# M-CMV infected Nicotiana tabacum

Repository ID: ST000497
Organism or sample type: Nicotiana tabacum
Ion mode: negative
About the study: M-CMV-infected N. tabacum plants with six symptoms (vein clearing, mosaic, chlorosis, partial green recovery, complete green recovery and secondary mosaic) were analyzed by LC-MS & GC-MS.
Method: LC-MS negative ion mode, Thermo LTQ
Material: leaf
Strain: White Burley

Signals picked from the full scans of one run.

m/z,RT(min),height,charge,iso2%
306.1,1.38,2.0e4,1,13
377.0,1.38,1.9e4,1,4
279.1,1.38,1.8e4,1,-
133.0,1.39,5.7e5,1,-
191.0,1.39,1.1e4,-,-
130.1,1.40,9.8e4,1,-
218.1,1.42,1.3e5,1,2
437.0,1.42,8.6e3,1,12
315.1,1.43,3.6e4,1,-
242.9,1.45,9.5e4,1,6
346.1,1.45,1.9e4,1,-
285.1,1.45,1.6e4,1,-
166.0,1.46,8.4e3,-,-
301.1,1.48,8.9e3,1,10
285.1,1.50,6.1e4,1,2
142.2,1.50,1.5e4,-,-
515.2,1.51,1.0e4,-,-
501.2,1.54,8.3e3,1,11
285.0,1.56,1.9e5,1,2
385.1,1.57,2.6e4,1,6
222.9,1.57,7.8e3,-,-
207.0,1.58,1.3e4,1,-
282.1,1.58,9.8e3,-,-
299.1,1.59,2.1e5,1,2
600.0,1.59,1.6e4,-,-
134.0,1.60,2.6e5,1,-
433.7,1.60,2.2e4,-,-
197.1,1.60,1.8e4,1,-
293.1,1.60,1.4e4,1,7
353.0,1.60,1.2e4,1,19
180.1,1.60,8.6e3,1,-
260.9,1.61,1.9e4,1,-
232.1,1.62,1.5e4,1,4
331.2,1.64,4.8e4,1,3
293.1,1.66,2.4e4,1,-
330.2,1.71,1.0e4,1,-
136.0,1.72,1.7e4,-,-
201.0,1.72,1.1e4,1,-
187.0,1.74,8.0e3,1,-
343.1,1.77,1.3e4,1,-
